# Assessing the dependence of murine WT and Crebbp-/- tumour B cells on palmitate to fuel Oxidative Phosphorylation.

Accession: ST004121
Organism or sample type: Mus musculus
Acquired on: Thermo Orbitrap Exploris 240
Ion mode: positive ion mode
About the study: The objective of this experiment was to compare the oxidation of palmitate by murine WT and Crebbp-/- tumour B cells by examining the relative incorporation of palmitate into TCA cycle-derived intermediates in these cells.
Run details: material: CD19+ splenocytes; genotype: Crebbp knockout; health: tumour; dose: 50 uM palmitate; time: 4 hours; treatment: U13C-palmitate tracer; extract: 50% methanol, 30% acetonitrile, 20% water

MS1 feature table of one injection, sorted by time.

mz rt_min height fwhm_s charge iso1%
374.904 16.51 1.0e5 144 - -
828.257 16.54 7.5e4 4 - -
407.187 16.58 5.8e4 36 - -
194.085 16.59 9.9e5 12 - -
600.284 16.59 3.1e5 198 - -
263.146 16.61 2.2e5 198 - -
354.036 16.63 6.2e4 119 - -
406.691 16.64 4.7e5 116 - -
162.929 16.64 1.3e5 198 - -
252.049 16.64 7.1e4 44 - -
112.087 16.68 1.0e6 53 - -
297.960 16.68 8.9e4 142 - -
212.088 16.71 3.2e5 13 - -
187.108 16.72 6.7e4 53 - -
194.118 16.74 1.1e6 12 - -
296.926 16.74 1.1e5 172 - -
601.288 16.74 8.6e4 196 - -
194.085 16.76 1.1e6 13 - -
101.079 16.77 3.4e5 74 - -
273.960 16.82 1.2e5 179 - -
175.133 16.82 6.0e4 122 - -
212.088 16.84 3.4e5 17 - -
339.621 16.84 9.5e4 74 - -
194.118 16.92 1.1e6 16 - -
95.061 16.92 6.1e5 5 - -
231.134 16.92 6.9e4 215 - -
709.792 16.92 6.8e4 27 - -
224.128 16.94 7.2e4 10 - -
194.085 16.97 1.2e6 15 - -
102.055 16.99 2.5e5 125 - -
123.040 17.00 3.0e5 86 1 13
397.686 17.04 1.7e5 105 - -
212.098 17.05 7.8e5 3 - -
511.733 17.07 3.4e5 94 2 40
343.165 17.09 1.1e5 58 - -
112.087 17.10 9.0e5 4 - -
212.089 17.10 3.3e5 24 - -
194.085 17.12 1.2e6 4 - -
190.107 17.12 1.9e5 42 1 12
446.169 17.12 1.2e5 97 - -
447.161 17.15 8.0e4 72 - -
112.087 17.17 8.7e5 11 - -
122.006 17.20 1.0e5 195 - -
397.184 17.22 5.4e5 107 - -
212.089 17.22 3.5e5 20 - -
621.320 17.22 5.3e4 6 - -
171.149 17.25 2.5e5 26 1 14
407.193 17.27 1.2e5 23 - -
503.230 17.27 9.4e4 74 - -
95.061 17.28 6.5e5 36 - -
102.055 17.28 2.5e5 10 - -
198.120 17.28 8.6e4 31 - -
656.253 17.30 2.4e5 87 - -
424.187 17.30 8.3e4 75 - -
194.118 17.34 1.0e6 6 - -
212.138 17.34 7.8e4 55 - -
445.165 17.37 8.0e5 107 - -
175.133 17.37 5.3e4 24 - -
583.277 17.38 6.5e4 108 - -
502.728 17.40 1.9e5 98 - -
710.222 17.40 7.5e4 21 - -
657.256 17.40 6.9e4 73 - -
215.103 17.42 5.9e4 122 - -
212.089 17.45 3.2e5 4 - -
198.124 17.45 8.8e4 183 - -
194.118 17.50 1.1e6 8 - -
315.159 17.50 2.3e5 123 - -
212.051 17.50 5.9e4 29 - -
102.055 17.52 2.7e5 24 - -
195.088 17.52 1.1e5 125 - -
423.183 17.53 5.9e5 107 - -
223.144 17.53 6.4e4 203 - -
252.049 17.53 6.0e4 15 - -
382.201 17.55 1.6e5 105 1 20
152.047 17.55 8.6e4 201 - -
128.071 17.55 6.3e4 26 - -
112.087 17.58 9.0e5 46 - -
118.086 17.58 6.1e5 56 - -
212.107 17.60 1.1e5 11 - -
212.111 17.60 5.9e4 14 - -
197.017 17.63 1.0e5 167 - -
828.089 17.63 8.3e4 14 - -
212.114 17.63 5.4e4 24 - -
212.089 17.65 3.9e5 32 - -
212.053 17.75 6.6e4 57 - -
123.040 17.77 3.1e5 65 - -
292.142 17.77 1.8e5 226 - -
212.103 17.78 3.8e5 5 - -
194.118 17.82 1.0e6 14 - -
212.089 17.85 4.1e5 43 - -
274.944 17.87 7.4e4 87 - -
102.055 17.92 2.9e5 13 - -
346.982 17.93 5.7e4 105 - -
194.085 17.96 1.2e6 8 - -
482.231 17.96 9.4e4 27 1 25
95.061 17.98 5.8e5 8 - -
194.118 18.02 1.0e6 5 - -
253.133 18.02 8.4e4 21 - -
219.983 18.03 5.5e4 91 - -
273.139 18.05 1.1e5 20 - -
95.061 18.12 5.9e5 16 - -
195.088 18.12 1.2e5 57 - -
212.103 18.13 4.0e5 5 - -
137.984 18.13 5.7e4 191 - -
102.055 18.18 2.8e5 12 - -
198.001 18.18 9.7e4 167 - -
212.138 18.18 7.7e4 57 - -
233.968 18.21 9.5e4 163 - -
212.052 18.23 6.7e4 15 - -
710.365 18.23 5.8e4 14 - -
186.124 18.25 2.4e5 47 - -
194.118 18.26 1.1e6 15 - -
112.087 18.26 8.5e5 29 - -
190.107 18.26 2.2e5 80 1 8
125.038 18.26 6.3e4 152 - -
97.991 18.30 3.0e5 143 - -
102.055 18.30 2.9e5 8 1 7
212.112 18.30 5.6e4 23 - -
214.099 18.31 4.2e5 59 - -
203.007 18.31 5.7e4 174 - -
213.092 18.33 1.5e5 186 - -
194.118 18.35 9.9e5 11 - -
250.994 18.35 6.5e4 150 - -
213.095 18.36 4.2e5 188 - -
709.935 18.36 1.4e5 6 - -
119.040 18.36 1.1e5 179 - -
95.061 18.38 5.3e5 23 - -
212.089 18.38 3.8e5 50 - -
102.055 18.38 2.9e5 10 - -
196.080 18.38 6.8e4 142 - -
100.074 18.38 5.3e4 27 - -
98.071 18.40 1.7e5 4 - -
212.052 18.40 6.5e4 26 - -
103.087 18.40 6.4e4 24 - -
85.076 18.40 5.8e4 15 - -
212.090 18.41 3.8e5 10 - -
212.099 18.46 9.6e5 5 - -
139.018 18.46 1.8e5 188 - -
174.001 18.46 8.3e4 140 - -
186.124 18.48 2.4e5 22 - -
212.088 18.50 4.8e5 25 - -
274.994 18.50 7.2e4 168 - -
175.133 18.50 6.5e4 22 - -
212.139 18.53 7.4e4 49 - -
291.640 18.56 7.1e5 229 - -
102.055 18.56 2.9e5 9 - -
194.118 18.58 9.6e5 21 - -
300.645 18.58 6.5e5 232 - -
212.090 18.58 3.3e5 44 - -
214.102 18.58 1.0e5 57 - -
84.044 18.58 6.9e4 104 - -
351.938 18.60 1.1e5 179 - -
212.136 18.63 6.3e4 7 - -
301.147 18.65 1.6e5 181 - -
194.085 18.68 1.2e6 31 - -
123.040 18.70 3.1e5 21 - -
212.053 18.70 7.0e4 21 - -
94.065 18.70 6.9e4 4 - -
212.080 18.70 6.5e4 12 - -
162.076 18.73 6.4e4 97 - -
168.096 18.73 5.5e4 256 - -
291.069 18.75 1.2e5 121 - -
256.166 18.75 5.7e4 65 - -
203.085 18.76 1.0e5 237 - -
143.040 18.76 6.2e4 195 - -
102.055 18.85 3.0e5 13 - -
194.118 18.86 8.5e5 10 - -
123.040 18.91 3.1e5 23 - -
124.041 18.98 5.5e4 8 - -
97.991 18.99 3.4e5 52 - -
102.055 18.99 3.2e5 21 - -
280.121 19.01 1.1e5 25 - -
96.957 19.03 1.3e5 190 - -
462.147 19.03 7.9e4 112 - -
100.075 19.06 1.0e5 5 - -
274.057 19.06 9.9e4 89 - -
194.118 19.08 9.9e5 23 - -
275.091 19.08 1.1e5 159 - -
212.098 19.11 9.2e5 3 - -
290.035 19.13 1.4e5 153 - -
356.006 19.13 8.4e4 30 - -
482.363 19.13 6.6e4 17 - -
212.102 19.14 3.3e5 16 - -
215.094 19.14 1.7e5 25 - -
194.085 19.16 1.1e6 14 - -
281.248 19.16 6.4e4 21 - -
126.055 19.16 5.8e4 102 - -
236.073 19.19 2.2e5 23 - -
193.095 19.19 1.6e5 186 - -
446.169 19.19 1.2e5 19 - -
447.161 19.19 6.8e4 14 - -
461.139 19.19 6.1e4 16 - -
234.918 19.19 5.6e4 24 - -
212.105 19.21 1.1e5 24 - -
401.248 19.22 3.3e5 22 - -
406.222 19.22 2.4e5 19 1 24
212.102 19.22 2.2e5 12 - -
350.327 19.22 1.9e5 19 - -
227.200 19.22 1.7e5 18 - -
482.405 19.22 1.6e5 20 1 35
526.432 19.22 1.3e5 20 - -
128.082 19.22 1.2e5 32 - -
339.621 19.22 1.2e5 23 - -
342.218 19.22 1.1e5 19 - -
540.447 19.22 9.7e4 21 - -
421.233 19.22 8.2e4 9 - -
258.206 19.22 7.2e4 22 - -
286.274 19.22 7.2e4 19 - -
616.288 19.22 6.4e4 20 - -
325.310 19.22 6.1e4 21 - -
584.473 19.22 5.6e4 22 - -
405.200 19.24 1.2e6 23 1 20
327.008 19.24 7.8e5 18 - -
329.005 19.24 6.8e5 18 1 12
336.326 19.24 3.4e5 18 1 24
279.159 19.24 3.3e5 18 - -
353.207 19.24 2.8e5 19 - -
316.285 19.24 2.6e5 18 1 27
611.185 19.24 2.5e5 22 1 61
343.154 19.24 2.3e5 19 - -
438.379 19.24 2.0e5 20 1 33
163.075 19.24 2.0e5 21 - -
255.232 19.24 1.7e5 20 - -
316.188 19.24 1.7e5 16 - -
421.174 19.24 1.5e5 22 1 26
236.201 19.24 1.4e5 16 - -
328.202 19.24 1.4e5 19 - -
275.175 19.24 1.4e5 19 - -
314.269 19.24 1.3e5 10 - -
213.185 19.24 1.3e5 18 - -
243.207 19.24 1.2e5 18 - -
496.421 19.24 1.2e5 21 - -
452.395 19.24 1.1e5 21 - -
200.165 19.24 9.9e4 21 - -
286.238 19.24 9.9e4 20 - -
234.185 19.24 9.5e4 16 - -
256.264 19.24 9.5e4 17 - -
304.248 19.24 9.3e4 16 - -
253.216 19.24 9.1e4 19 - -
306.300 19.24 9.0e4 17 - -
426.366 19.24 8.5e4 19 - -
251.201 19.24 8.5e4 9 - -
267.232 19.24 8.1e4 19 - -
239.201 19.24 8.0e4 18 - -
300.290 19.24 7.9e4 17 - -
311.294 19.24 7.7e4 20 - -
336.311 19.24 7.3e4 21 - -
282.279 19.24 7.2e4 16 - -
279.232 19.24 7.1e4 19 - -
249.185 19.24 6.7e4 17 - -
512.416 19.24 6.4e4 19 - -
271.227 19.24 6.3e4 22 - -
279.093 19.24 6.1e4 17 - -
308.197 19.24 6.1e4 21 - -
309.279 19.24 6.1e4 12 - -
628.195 19.24 5.9e4 17 - -
270.251 19.24 5.7e4 12 - -
311.258 19.24 5.6e4 22 - -
284.197 19.24 5.6e4 20 - -
251.000 19.24 5.4e4 19 - -
338.342 19.25 1.1e6 17 - -
365.207 19.25 5.0e5 23 1 23
172.133 19.25 3.1e5 20 1 11
371.316 19.25 2.8e5 21 - -
685.204 19.25 2.7e5 19 1 61
419.316 19.25 2.6e5 19 1 30
394.353 19.25 2.4e5 19 1 32
370.234 19.25 2.0e5 19 1 19
297.160 19.25 1.9e5 21 1 30
241.216 19.25 1.6e5 19 - -
214.180 19.25 1.6e5 19 - -
298.274 19.25 1.6e5 18 1 24
220.133 19.25 1.6e5 20 - -
372.347 19.25 1.6e5 19 1 27
331.202 19.25 1.4e5 21 - -
199.169 19.25 1.4e5 19 - -
149.060 19.25 1.3e5 18 - -
296.052 19.25 1.2e5 21 - -
352.321 19.25 1.2e5 18 - -
193.159 19.25 1.2e5 20 - -
388.342 19.25 1.2e5 20 - -
313.191 19.25 1.1e5 19 - -
280.263 19.25 1.1e5 18 - -
570.458 19.25 1.1e5 21 1 38
329.211 19.25 9.9e4 16 - -
286.201 19.25 9.0e4 21 - -
428.275 19.25 8.9e4 19 - -
213.101 19.25 8.7e4 12 - -
175.148 19.25 8.3e4 12 - -
212.106 19.25 8.3e4 13 - -
335.158 19.25 7.9e4 30 - -
340.357 19.25 7.5e4 19 - -
330.264 19.25 7.4e4 18 - -
288.253 19.25 7.3e4 19 - -
663.454 19.25 7.3e4 17 - -
294.206 19.25 6.6e4 19 - -
554.176 19.25 6.2e4 19 - -
314.305 19.25 6.1e4 18 - -
258.243 19.25 5.9e4 20 - -
658.510 19.25 5.8e4 20 - -
300.253 19.25 5.7e4 20 - -
399.108 19.25 5.4e4 22 - -
238.180 19.25 5.4e4 17 - -
391.284 19.27 5.4e5 20 1 26
250.178 19.27 2.4e5 16 - -
680.481 19.27 1.6e5 14 1 52
278.212 19.27 1.5e5 18 - -
256.059 19.27 1.5e5 37 - -
408.369 19.27 1.5e5 19 - -
166.975 19.27 1.4e5 24 - -
103.087 19.27 1.3e5 8 - -
149.023 19.27 1.1e5 19 - -
364.342 19.27 1.0e5 18 - -
297.279 19.27 1.0e5 19 - -
222.185 19.27 9.1e4 18 - -
614.484 19.27 8.0e4 19 - -
283.165 19.27 7.9e4 18 - -
420.332 19.27 7.6e4 21 - -
290.269 19.27 7.6e4 19 - -
428.205 19.27 7.3e4 14 - -
289.274 19.27 7.0e4 18 - -
265.216 19.27 6.5e4 20 - -
539.163 19.27 6.0e4 24 - -
339.326 19.27 5.8e4 17 - -
212.164 19.27 5.7e4 18 - -
294.134 19.27 5.7e4 21 - -
313.330 19.27 5.7e4 18 - -
425.363 19.28 3.2e5 19 - -
208.170 19.28 2.2e5 17 1 16
256.227 19.28 1.9e5 21 - -
211.169 19.28 1.7e5 20 - -
315.123 19.28 1.6e5 19 - -
212.143 19.28 1.6e5 12 - -
212.033 19.28 1.6e5 29 - -
360.181 19.28 1.5e5 20 - -
468.390 19.28 9.9e4 18 - -
328.012 19.28 9.6e4 18 - -
388.212 19.28 9.1e4 18 - -
330.218 19.28 8.9e4 20 - -
423.249 19.28 8.1e4 21 - -
225.185 19.28 7.7e4 22 - -
299.258 19.28 7.0e4 18 - -
556.442 19.28 5.7e4 19 - -
301.180 19.28 5.7e4 19 - -
344.157 19.28 5.5e4 19 - -
285.242 19.28 5.4e4 21 - -
164.143 19.30 1.1e6 18 1 11
178.159 19.30 3.7e5 17 1 13
339.345 19.30 2.6e5 18 - -
269.248 19.30 2.2e5 20 - -
220.170 19.30 1.9e5 17 - -
332.149 19.30 1.9e5 20 - -
226.159 19.30 1.6e5 17 - -
760.220 19.30 1.4e5 14 1 45
261.160 19.30 1.3e5 24 - -
198.128 19.30 1.3e5 15 - -
297.242 19.30 1.3e5 18 - -
380.337 19.30 1.3e5 11 - -
283.263 19.30 1.3e5 19 - -
447.346 19.30 1.3e5 17 1 26
424.363 19.30 1.2e5 21 - -
413.266 19.30 9.8e4 17 - -
283.227 19.30 9.8e4 18 - -
272.258 19.30 8.5e4 17 - -
249.127 19.30 8.3e4 16 - -
222.149 19.30 8.2e4 17 - -
283.169 19.30 7.8e4 18 - -
280.170 19.30 7.6e4 17 - -
311.164 19.30 7.2e4 16 - -
257.165 19.30 7.0e4 12 - -
216.196 19.30 6.9e4 17 - -
372.319 19.30 6.6e4 20 - -
242.211 19.30 6.3e4 19 - -
280.162 19.30 6.3e4 17 - -
161.096 19.30 6.2e4 18 - -
545.999 19.30 6.1e4 22 - -
647.459 19.30 6.0e4 15 - -
370.332 19.30 5.5e4 19 - -
95.061 19.31 8.8e5 45 1 6
684.203 19.31 4.6e5 15 - -
758.222 19.31 2.8e5 13 - -
312.326 19.31 2.0e5 20 - -
210.185 19.31 1.7e5 14 - -
267.175 19.31 1.4e5 17 - -
243.149 19.31 1.3e5 14 - -
284.295 19.31 1.1e5 19 - -
227.212 19.31 1.0e5 18 - -
285.185 19.31 9.0e4 11 - -
230.118 19.31 8.4e4 17 - -
229.180 19.31 8.0e4 23 - -
329.154 19.31 7.5e4 17 - -
613.182 19.31 6.3e4 21 - -
354.206 19.31 6.0e4 16 - -
354.337 19.33 1.7e5 10 - -
180.102 19.33 9.1e4 26 - -
490.426 19.33 5.8e4 14 - -
467.147 19.35 7.0e4 25 - -
759.223 19.36 1.8e5 15 - -
832.241 19.38 1.4e5 17 1 82
311.056 19.39 6.1e4 12 - -
